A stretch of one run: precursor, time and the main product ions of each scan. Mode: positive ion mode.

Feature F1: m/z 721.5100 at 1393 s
                  m/z    relative abundance
             703.5559                  1000
             661.4799                   930
             663.4194                   333
             591.2792                   267
             704.5718                   262
             694.6202                   256
             702.5591                   215
             677.4055                   206
             647.3541                   195
             465.3948                   183
             633.5234                   159
             675.4985                   158
             607.4585                   154
             533.2889                   152
             283.2442                   151
             477.2885                   150
             660.5963                   134
             685.6396                   132
             503.3345                   129
             493.3752                   128
             577.5175                   125
             491.3770                   124

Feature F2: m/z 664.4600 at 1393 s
                  m/z    relative abundance
             552.3315                  1000
             608.3940                   618
             496.2691                   571
             551.3283                   246
             495.2659                   217
             664.4578                   130
             647.5457                    70
             607.3907                    63
             440.2057                    31
             439.2026                    25
             395.2639                    24

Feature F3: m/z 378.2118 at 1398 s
                  m/z    relative abundance
             360.2693                  1000
             361.2571                   812
             318.1229                   358
              99.0430                   298
             157.1642                   277
             123.1020                   275
             359.3886                   272
             248.1877                   267
              97.0528                   265
             113.1480                   263
             115.0829                   257
             319.2209                   253
             320.3048                   167
             336.1511                   165
             369.2701                   160
             343.2676                   159
             231.2459                   146
             111.0910                   139
             109.1214                   116
             350.1965                   114
             190.9869                   112
             264.1092                   103

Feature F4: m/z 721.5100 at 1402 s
                  m/z    relative abundance
             703.3995                  1000
             661.4998                   556
             704.4882                   260
             591.3946                   254
             663.5429                   208
             465.4008                   202
             694.6573                   201
             660.7933                   175
             685.7555                   161
             533.4256                   141
             677.2884                   136
             477.3931                   136
             283.3516                   128
             647.3727                   126
             463.3750                   118
             607.2827                   116
             633.3007                   113
             659.2783                   101
             269.3030                    99
             535.3854                    92
             421.2361                    89
             391.2731                    88

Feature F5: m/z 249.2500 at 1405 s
                  m/z    relative abundance
             132.1287                  1000
             118.1138                   302
             231.1846                   188
             189.1056                    31
             207.1902                    30
             203.1374                    27

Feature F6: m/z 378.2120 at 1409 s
                  m/z    relative abundance
             361.3192                  1000
             360.2811                   989
             318.1548                   367
              99.0254                   324
             115.1093                   303
             343.1806                   293
             248.0959                   233
             157.1156                   232
             123.1459                   179
             113.0775                   160
             359.3304                   156
             111.1017                   147
             141.1478                   136
             319.2161                   134
             342.1048                   114
             336.2411                   109
             320.3120                    96
             101.1154                    86
             109.1240                    78
             290.1881                    75
             142.1192                    75
             334.2422                    69

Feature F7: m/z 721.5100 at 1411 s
                  m/z    relative abundance
             605.3799                  1000
             181.0839                   862
             133.0857                   842
             123.0418                   837
             661.4134                   746
             283.2644                   744
             137.0574                   696
             269.2495                   692
             313.2725                   674
             239.2390                   667
             284.2679                   662
             195.0990                   658
             661.5121                   632
             255.1202                   611
             492.4177                   597
             255.2327                   567
             179.0673                   523
             121.1029                   522
             125.1230                   512
             465.3340                   499
             578.1212                   499
             321.8498                   475

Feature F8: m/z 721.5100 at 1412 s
                  m/z    relative abundance
             703.4897                  1000
             661.4857                   679
             704.6468                   377
             591.3925                   376
             663.5468                   213
             685.5225                   199
             533.3940                   187
             633.4065                   162
             465.3262                   159
             283.2848                   153
             677.2101                   148
             647.5447                   141
             694.5550                   132
             477.2872                   120
             549.3039                   109
             675.5763                   106
             509.3559                   103
             493.4385                   100
             531.4229                    96
             551.3679                    94
             403.3630                    93
             660.7176                    87

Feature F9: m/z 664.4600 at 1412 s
                  m/z    relative abundance
             552.3315                  1000
             608.3941                   610
             496.2692                   573
             551.3284                   231
             495.2661                   224
             664.4583                   122
             280.2633                   106
             647.5452                    89
             607.3914                    70
             440.2067                    33
             395.2641                    32
             629.5341                    30
             263.2369                    28
             298.2739                    22
             439.2019                    22

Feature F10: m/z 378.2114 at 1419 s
                  m/z    relative abundance
             360.2524                  1000
             361.2980                   751
             318.2171                   461
              99.0666                   327
              97.0860                   286
             359.4184                   254
             157.0855                   236
             343.2149                   224
             341.9857                   210
             319.2792                   183
             332.2062                   177
             248.2251                   150
             115.1387                   129
             123.1496                   122
             195.2123                   108
             109.1138                    92
             334.1966                    89
             155.0829                    86
             320.2673                    86
             139.1803                    78
             336.3931                    77
             306.2805                    68

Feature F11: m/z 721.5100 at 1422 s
                  m/z    relative abundance
             283.2631                  1000
              95.0848                   811
             181.0827                   712
             284.2672                   698
             123.0411                   632
             223.0948                   582
             197.0782                   527
             465.3568                   495
             255.1169                   492
             109.1012                   479
             101.0590                   450
             207.0987                   397
             536.3046                   380
             237.1102                   373
             169.0852                   372
             424.9369                   347
             430.3103                   346
             499.9230                   325
             115.0763                   317
              97.0649                   303

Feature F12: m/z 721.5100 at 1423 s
                  m/z    relative abundance
             703.6609                  1000
             661.5421                   849
             663.5131                   399
             591.4435                   387
             702.8316                   296
             704.6761                   288
             633.5667                   264
             465.3957                   241
             685.6104                   231
             607.5884                   207
             283.2655                   201
             694.7139                   200
             589.5949                   163
             686.5527                   159
             647.5593                   156
             660.8508                   152
             677.4028                   151
             479.4565                   129
             475.4521                   128
             621.5978                   128
             535.2960                   124
             675.5846                   124

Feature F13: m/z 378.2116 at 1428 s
                  m/z    relative abundance
             360.2736                  1000
             361.2004                   850
             318.0875                   376
              99.1255                   302
             343.2393                   275
             115.0933                   247
             157.1058                   246
             319.2327                   243
              97.1030                   197
             113.1370                   155
             248.2557                   150
             111.0895                   142
             342.1588                   138
             125.1294                   137
             101.1127                   136
             334.3371                   123
             141.1160                   119
             336.2982                   105
             142.0511                    99
             290.3601                    94
             195.2036                    90
             320.2367                    73

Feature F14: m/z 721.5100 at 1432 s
                  m/z    relative abundance
             465.2542                  1000
             283.2633                   979
             123.0412                   870
             109.1012                   724
             113.0595                   641
              95.0854                   577
             251.1259                   565
             137.0580                   546
             202.1420                   512
             197.0764                   502
             269.1370                   500
             223.0930                   496
             283.1267                   483
             195.0984                   479
             177.1711                   467
             279.0455                   467
             298.8321                   450
             656.6770                   425
             137.1767                   423
             218.8273                   421
             345.1739                   416
             233.1212                   411

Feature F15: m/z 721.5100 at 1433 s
                  m/z    relative abundance
             703.4723                  1000
             661.3969                   796
             591.4782                   321
             704.6066                   280
             663.4375                   267
             465.3083                   196
             685.5054                   195
             633.4789                   191
             694.7274                   160
             647.4741                   139
             563.4026                   138
             675.5464                   136
             533.4453                   135
             491.3070                   120
             607.2703                   115
             686.6029                   110
             677.5581                   107
             493.3674                    99
             449.2950                    95
             575.5740                    95
             461.3652                    94
             479.3148                    93

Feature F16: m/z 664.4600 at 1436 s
                  m/z    relative abundance
             552.3315                  1000
             496.2692                   672
             608.3942                   544
             495.2658                   276
             551.3285                   233
             664.4594                   109
             647.5458                   104
             311.2944                    86
             309.2788                    82
             607.3914                    56
             395.2639                    50
             280.2632                    46
             440.2072                    44
             629.5343                    34
             439.2034                    27

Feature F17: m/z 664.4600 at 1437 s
                  m/z    relative abundance
             608.4190                  1000
             607.6331                   205
             552.3582                   124
             646.5579                    95
             647.5370                    58
             629.5750                    40
             551.3736                    35
             609.2403                    23

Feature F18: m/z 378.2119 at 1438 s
                  m/z    relative abundance
             360.2252                  1000
             361.2206                   776
             318.1489                   428
             343.1885                   272
              99.0928                   263
             115.1344                   225
             320.1832                   223
             248.1722                   190
             113.0761                   171
             123.1592                   167
             195.1376                   161
             157.0304                   152
             141.1524                   144
             111.0979                   126
             332.1881                   109
             109.0700                   101
             101.1123                    99
             319.0918                    90
             334.1281                    85
             171.1003                    76
             315.2375                    73
             293.1684                    71

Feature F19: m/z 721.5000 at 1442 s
                  m/z    relative abundance
             703.6942                  1000
             661.4688                   926
             703.0731                   602
             591.3211                   516
             663.4503                   401
             704.6266                   264
             677.4140                   224
             686.5818                   208
             465.3896                   203
             633.3086                   188
             607.4161                   185
             647.3025                   180
             694.6635                   179
             685.5628                   179
             636.0705                   162
             519.3193                   158
             662.3934                   151
             491.4197                   139
             283.3260                   132
             678.7845                   126
             521.4750                   123
             493.3237                   115

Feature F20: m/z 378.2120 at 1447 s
                  m/z    relative abundance
              97.0646                  1000
              99.0439                   870
             123.0809                   785
             115.0748                   765
             113.0597                   736
             141.0909                   696
             360.2107                   688
             101.0595                   649
             121.1024                   609
             360.2875                   510
             319.1971                   489
             125.0944                   486
             333.2828                   478
             242.8263                   442
             110.9980                   430
             237.8518                   415
             249.1025                   390
             197.8914                   382
             148.1368                   373

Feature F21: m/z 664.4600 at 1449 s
                  m/z    relative abundance
             552.3315                  1000
             496.2691                   646
             608.3942                   538
             495.2659                   266
             551.3284                   224
             647.5457                   115
             664.4590                   102
             311.2944                    84
             309.2788                    82
             607.3909                    56
             395.2643                    51
             629.5343                    39
             440.2055                    38
             280.2635                    37
             439.2018                    31

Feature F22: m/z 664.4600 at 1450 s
                  m/z    relative abundance
             608.4889                  1000
             607.6856                   209
             552.4018                   127
             646.6595                    82
             647.6148                    58
             629.6345                    38
             551.3259                    35
             609.1428                    25

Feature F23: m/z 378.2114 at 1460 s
                  m/z    relative abundance
             360.2478                  1000
             361.1877                   721
             318.1590                   500
             123.1627                   198
             115.1254                   198
             343.2990                   196
             113.0395                   188
             248.2137                   172
             290.1509                   166
             319.1934                   148
             141.0847                   147
             334.1974                   146
             101.1181                   143
              97.1113                   132
             359.4461                   126
             320.2797                   124
             157.1609                   121
              85.0427                   120
             195.2215                   101
             337.1918                    86
             349.9411                    83
             289.2498                    82

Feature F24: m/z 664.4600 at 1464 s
                  m/z    relative abundance
             552.3315                  1000
             496.2692                   653
             608.3942                   562
             495.2659                   254
             551.3285                   231
             647.5455                   138
             664.4608                   106
             311.2945                    63
             395.2644                    59
             309.2782                    59
             607.3903                    58
             280.2632                    43
             629.5334                    42
             440.2076                    39
             439.2029                    27

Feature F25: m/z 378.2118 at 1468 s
                  m/z    relative abundance
             360.3339                  1000
             361.2191                   674
             318.1431                   346
             115.1555                   325
             319.1940                   262
              99.0678                   243
             248.2115                   196
             157.0008                   173
             113.0667                   146
             359.3319                   140
             123.1045                   117
             315.2705                   115
             343.2231                   114
             342.1904                   107
             141.1865                   105
             111.0275                   104
             101.0680                    98
             320.1025                    76
             350.3965                    75
             332.2403                    74
             290.2139                    70
             125.0898                    67

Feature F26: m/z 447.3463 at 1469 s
                  m/z    relative abundance
             290.1381                  1000
             141.0697                   917
             289.1355                   590
             142.1282                   494
             308.2200                   316
             431.1895                   287
              99.0630                   248
             430.3432                   218
             307.2174                   145
              86.0907                    93
             413.2551                    79
             318.2073                    73
             388.0875                    68
             429.4129                    58
             169.1175                    53
             149.0219                    51
             389.1966                    47
             390.2163                    41
             412.3706                    41
             403.2214                    41
             123.0758                    39
             371.1914                    37

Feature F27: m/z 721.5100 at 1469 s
                  m/z    relative abundance
             283.2628                  1000
             308.2943                   877
             123.0415                   658
              95.0849                   546
             181.0832                   507
             309.2991                   471
             297.2826                   376
             367.1969                   365
             121.0998                   332
             465.3480                   324
             255.2258                   305
             130.8959                   302
             376.8356                   302
             201.7936                   292
             355.8013                   279
             200.7794                   274
             129.9006                   257
             351.1585                   255

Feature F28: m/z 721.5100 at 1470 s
                  m/z    relative abundance
             703.7248                  1000
             661.5505                   529
             702.8831                   489
             663.5604                   326
             591.4388                   249
             704.5530                   215
             685.5918                   200
             677.2747                   171
             633.4996                   139
             660.7534                   138
             491.2249                   136
             477.3654                   131
             647.3716                   126
             694.7613                   122
             575.4067                   120
             421.3687                   120
             465.4032                   116
             607.4557                   109
             605.3546                   108
             533.3906                   107
             479.4786                   105
             636.5029                    99

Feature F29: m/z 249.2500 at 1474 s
                  m/z    relative abundance
             132.1217                  1000
             118.1268                   277
             231.1167                   163
             203.1135                    38
             189.1987                    35
             207.1104                    26

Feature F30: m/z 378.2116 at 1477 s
                  m/z    relative abundance
              99.0436                  1000
              97.0644                   815
             360.1862                   596
             360.2614                   591
             141.0908                   572
             318.1718                   494
             116.9991                   350
             245.8993                   350
             115.0763                   320
             181.8615                   307
             281.9872                   274

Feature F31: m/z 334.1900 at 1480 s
                  m/z    relative abundance
             317.1709                  1000
             316.2494                   950
             215.1693                   304
             274.2186                   283
             171.1222                   234
              99.1202                   183
             157.0732                   173
             101.1077                   161
             115.1353                   144
             109.0977                   140
             292.2277                   137
             113.1193                   136
             169.1508                   132
             271.1357                   121
             204.1798                   119
             290.2100                   118
             275.1599                   105
             306.3129                   105
             149.1357                   104
              97.0472                   101
             167.1131                   101
             298.1849                   100

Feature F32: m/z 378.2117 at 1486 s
                  m/z    relative abundance
              99.0442                  1000
             123.0805                   916
              97.0646                   889
             115.0756                   742
             360.2950                   723
             113.0605                   644
             360.2500                   573
             360.1934                   568
             137.1000                   507
             180.8954                   462
             318.2004                   419
             188.8487                   372
             318.1255                   372
             295.7675                   372
             208.9063                   368
             328.9759                   363
             210.8749                   350

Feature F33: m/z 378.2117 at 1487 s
                  m/z    relative abundance
             360.2589                  1000
             361.1690                   864
             318.2631                   349
             319.2236                   284
             248.1189                   267
              99.0338                   258
             115.0456                   249
             123.0800                   241
             141.1082                   176
             157.0736                   166
             343.2745                   159
             113.0296                   151
             101.1022                   143
             111.0403                   120
             332.2311                   118
             359.3035                   116
             155.1327                   107
             334.2970                   102
             333.3808                    88
             342.3036                    86
             350.2148                    83
             137.0697                    82

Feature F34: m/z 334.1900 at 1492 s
                  m/z    relative abundance
             334.1949                  1000
             215.1280                   559
              97.0644                   237
             115.0753                   203
             101.0595                   169
              99.0439                   161
             157.0855                   149
             169.0866                   139
             113.0594                   137
             316.2277                   123
             316.1907                    92
             131.0696                    90
             127.0749                    88
             123.0800                    85
             274.1768                    71
             199.7881                    65
             204.8524                    54

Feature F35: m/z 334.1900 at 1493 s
                  m/z    relative abundance
             317.2017                  1000
             316.1910                   760
             215.2010                   427
             274.1554                   350
             171.1717                   283
             299.1897                   223
             101.0620                   222
             111.1501                   171
             123.0944                   167
             115.1510                   166
             290.2296                   154
             167.1425                   145
             157.1838                   143
             204.2152                   139
             169.1304                   139
              97.0748                   131
             298.2679                   113
             306.3549                   110
             275.2232                   103
             271.1893                   101
             276.1337                    95
             149.1291                    94

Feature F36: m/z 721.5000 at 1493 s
                  m/z    relative abundance
             283.2618                  1000
             123.0412                   729
             109.1011                   621
             181.0823                   541
             255.2323                   534
              95.0855                   522
             197.0769                   479
             605.3687                   421
             594.3798                   418
             195.0996                   392
             463.2927                   387
             284.2660                   381
             661.4351                   377
             361.9854                   369
             161.1121                   356
             273.8632                   335
             237.2190                   335
             433.1940                   334
             381.2019                   321
             309.9955                   300
             171.0990                   299
             234.9945                   290

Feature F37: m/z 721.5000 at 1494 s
                  m/z    relative abundance
             703.6180                  1000
             661.4612                   516
             591.3785                   317
             702.6761                   265
             663.3931                   259
             704.5896                   237
             660.8140                   134
             677.5293                   117
             633.5358                   113
             477.3045                   108
             475.2916                   107
             465.3165                   103
             594.4909                   101
             577.3438                    98
             685.7607                    92
             433.3273                    88
             533.4261                    85
             547.2748                    85
             447.3909                    83
             535.3559                    79
             283.3436                    79
             589.3593                    78

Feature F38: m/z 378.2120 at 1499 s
                  m/z    relative abundance
             360.2672                  1000
             361.2696                   690
             318.2135                   379
             319.2491                   315
             115.1352                   258
              97.0727                   256
             343.2250                   222
             113.0337                   161
             157.1002                   159
             342.2148                   152
             248.1851                   147
             141.0859                   137
             334.2472                   135
             195.0933                   132
             123.1523                   129
             111.0116                   126
             320.2131                   105
             101.0528                   100
             336.2346                    90
             155.1275                    85
             138.9925                    78
             131.0522                    74

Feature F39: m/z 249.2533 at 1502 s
                  m/z    relative abundance
             132.1421                  1000
             118.1100                   297
             231.1350                   127
             203.1775                    25
             189.1075                    24
             207.1685                    22

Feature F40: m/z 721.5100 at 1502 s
                  m/z    relative abundance
             283.2631                  1000
             308.2927                   810
             209.0777                   724
             123.0413                   665
             123.0801                   574
             237.1094                   427
             309.3007                   420
             181.0826                   417
             193.0835                   411
             326.2982                   401
             154.1441                   399
             532.0369                   386
             123.1150                   379
             458.5105                   350
             342.1206                   334
             109.9652                   327
             498.2007                   324
             383.1993                   320
             358.7487                   318
             228.7865                   307
             208.0261                   297

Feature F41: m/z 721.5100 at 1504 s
                  m/z    relative abundance
             703.6888                  1000
             702.8033                   810
             661.5447                   462
             591.2356                   329
             704.4323                   248
             663.5771                   203
             465.2961                   180
             533.3494                   176
             633.3945                   157
             660.9018                   137
             685.5783                   135
             677.4451                   113
             621.4940                   113
             574.6868                   108
             647.5562                   105
             686.4935                   103
             675.5014                   102
             561.3994                   102
             689.6104                    99
             605.3791                    97
             477.3370                    93
             662.8354                    91

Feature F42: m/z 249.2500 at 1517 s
                  m/z    relative abundance
             132.1079                  1000
             118.1305                   291
             231.1675                   147
             203.1908                    27
             189.1618                    24
             191.0892                    24
             207.1749                    23

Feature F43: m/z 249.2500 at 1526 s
                  m/z    relative abundance
             132.1181                  1000
             118.1354                   267
             231.1493                   140
             189.2046                    26
             203.1704                    23

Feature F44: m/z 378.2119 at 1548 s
                  m/z    relative abundance
              99.0441                  1000
              97.0640                   963
             360.2558                   847
             123.0808                   782
             317.1438                   603
             115.0748                   535
             360.1953                   513
             101.0599                   467
              95.0854                   444
             121.9145                   424
             111.0793                   418
             241.9275                   381
             319.2092                   355
             110.0993                   339
             117.0692                   334
             117.1116                   319
              96.0144                   316
             278.0132                   312

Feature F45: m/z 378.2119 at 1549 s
                  m/z    relative abundance
             360.2599                  1000
             361.1799                   601
             318.2065                   516
              99.0234                   220
             113.1133                   167
             319.2336                   161
             115.0798                   152
             122.9812                   148
             342.3960                   139
             157.1528                   139
              97.0905                   122
             141.1519                   120
             195.1320                   118
             320.2722                   116
             343.2519                   111
             334.3540                   100
             331.9152                    87
             337.2156                    86
             335.2121                    85
             359.2653                    77
             315.2788                    67
             142.1734                    67

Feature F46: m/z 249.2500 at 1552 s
                  m/z    relative abundance
             132.1474                  1000
             118.1450                   295
             231.1559                   111
             189.1105                    28
             203.1635                    26
             207.1926                    23
             191.1852                    22

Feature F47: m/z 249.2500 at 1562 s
                  m/z    relative abundance
             132.1416                  1000
             118.1048                   274
             231.1831                   120
             189.1862                    31
             221.1788                    21

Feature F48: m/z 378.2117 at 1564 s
                  m/z    relative abundance
              99.0438                  1000
             123.0802                   749
              97.0649                   701
             115.0752                   650
             141.0910                   615
             113.0589                   563
             138.0922                   500
             306.0005                   466
             360.2455                   446
             164.1073                   443
             318.2159                   409
             104.0022                   403
             360.3072                   360
             106.8777                   350
             162.1490                   347
             142.1006                   343
             101.8563                   343
             236.8917                   302

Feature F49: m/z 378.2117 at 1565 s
                  m/z    relative abundance
             360.3465                  1000
             361.1520                   710
             319.0692                   451
             317.8684                   334
             115.0961                   254
              99.0822                   188
             248.1402                   173
             195.1458                   166
             320.1689                   163
             141.1438                   152
             343.2680                   151
             123.0228                   140
             315.1841                   134
             111.1194                   121
             334.0463                   119
             342.2581                   115
             113.1201                   114
             289.3025                   100
             293.0121                    95
             109.1086                    90
             157.0957                    89
              95.0462                    87

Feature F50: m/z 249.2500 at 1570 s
                  m/z    relative abundance
             132.1050                  1000
             118.0897                   243
             231.1441                   104
             203.1982                    30
             207.1145                    29
             189.1808                    27

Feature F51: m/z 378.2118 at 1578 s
                  m/z    relative abundance
             360.2494                  1000
              99.0438                   978
             123.0799                   901
             360.1148                   616
              97.0642                   604
             199.1346                   548
             101.0594                   430
              95.0852                   415
             142.0979                   412
             109.1011                   401
             164.1079                   395
             191.8735                   390
             318.2110                   389
             208.9880                   379
             354.0423                   370
             115.0761                   369
             162.0094                   342
              94.0050                   327
             134.0770                   327
              98.1043                   288

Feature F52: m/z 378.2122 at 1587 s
                  m/z    relative abundance
             360.1290                  1000
             361.2198                   662
             318.2604                   247
             343.2396                   221
             319.1474                   186
              99.0562                   181
             115.1300                   145
             113.0416                   138
             320.0634                   125
             332.3370                   120
             157.1149                   107
             293.0837                   106
             248.2014                   101
             342.2758                   100
             289.1983                    85
             123.1299                    84
             141.1353                    83
             334.3319                    80
             337.0749                    66
             109.1121                    65
             195.0272                    65
             101.1403                    62

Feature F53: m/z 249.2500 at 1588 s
                  m/z    relative abundance
             132.1194                  1000
             118.1382                   290
             231.1581                   136
             189.0918                    22

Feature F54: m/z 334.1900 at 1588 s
                  m/z    relative abundance
             215.1279                  1000
             316.1912                   232
              99.0437                   202
             115.0751                   194
             274.1805                   148
              97.0640                   134
             101.0595                   131
             169.0861                   107
             258.7757                    80
             118.9746                    79
             283.9070                    75
             322.6908                    71
             251.9002                    69
             123.0460                    68

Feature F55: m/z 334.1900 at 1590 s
                  m/z    relative abundance
             316.2694                  1000
             317.2705                   887
             215.1983                   309
             101.0545                   298
             274.2532                   220
             299.2845                   209
             171.1543                   187
             203.1833                   128
             290.1968                   118
              99.0281                   118
             109.1274                   106
             291.9119                   103
             115.0941                   103
             276.1644                    96
             288.3081                    93
             131.0573                    93
             121.1177                    90
             315.3851                    84
             157.1182                    83
             271.2014                    81
             153.1634                    77
             141.1314                    76

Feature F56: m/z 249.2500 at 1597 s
                  m/z    relative abundance
             132.1262                  1000
             118.0955                   272
             231.1007                   104
             203.1874                    25

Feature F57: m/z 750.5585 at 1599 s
                  m/z    relative abundance
             732.7590                  1000
             714.5899                   245
             731.8316                   222
             338.3210                   191
             733.6132                   147
             690.5187                   141
             692.3941                    72
             702.6630                    71
             356.3369                    70
             689.5405                    70
             493.5848                    58
             507.5390                    55
             479.5046                    52
             665.4661                    50
             687.4000                    48
             412.4019                    48
             715.4220                    48
             741.4200                    41
             620.5831                    41
             676.3618                    40
             708.4727                    40
             704.6318                    38

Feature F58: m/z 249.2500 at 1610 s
                  m/z    relative abundance
             132.1249                  1000
             118.1180                   288
             231.1229                   109
             189.1042                    27
             207.0969                    23

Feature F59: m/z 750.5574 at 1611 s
                  m/z    relative abundance
             732.7252                  1000
             731.9037                   318
             690.5237                   288
             733.6174                   208
             692.4893                   186
             493.4657                   160
             715.0164                   114
             689.6943                   111
             507.3886                    93
             704.6667                    80
             522.6364                    79
             479.4802                    75
             662.4569                    73
             713.9536                    73
             338.3715                    69
             687.6802                    66
             691.3952                    65
             283.2484                    65
             665.3192                    64
             706.5452                    62
             523.6877                    62
             494.3979                    60

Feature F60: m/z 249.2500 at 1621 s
                  m/z    relative abundance
             132.1493                  1000
             118.1289                   274
             231.2127                   113
             189.1752                    32

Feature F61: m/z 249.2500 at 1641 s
                  m/z    relative abundance
             132.1527                  1000
             118.1508                   291
             231.2047                   104
             203.2238                    21

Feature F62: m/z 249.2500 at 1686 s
                  m/z    relative abundance
             132.1183                  1000
             118.1454                   270
             231.1908                   112

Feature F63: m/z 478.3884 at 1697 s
                  m/z    relative abundance
             461.2579                  1000
             460.3422                   705
             459.5594                   333
             418.2589                   274
             419.2894                   223
             420.2662                   187
             443.2256                   182
             421.3068                   162
             432.2848                   112
             391.1969                   110
             442.2444                    94
             435.3177                    82
             417.3408                    82
             365.2908                    80
             433.3958                    73
             423.3817                    69
             347.3096                    69
             393.2468                    66
             434.4575                    62
             436.2205                    60
             469.6770                    56
             378.3817                    55

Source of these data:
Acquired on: LTQ Velos ETD
Study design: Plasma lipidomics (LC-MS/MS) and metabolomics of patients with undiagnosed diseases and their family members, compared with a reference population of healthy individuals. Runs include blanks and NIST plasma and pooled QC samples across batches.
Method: LC-MS/MS lipidomics, positive mode
Run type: blank
Project: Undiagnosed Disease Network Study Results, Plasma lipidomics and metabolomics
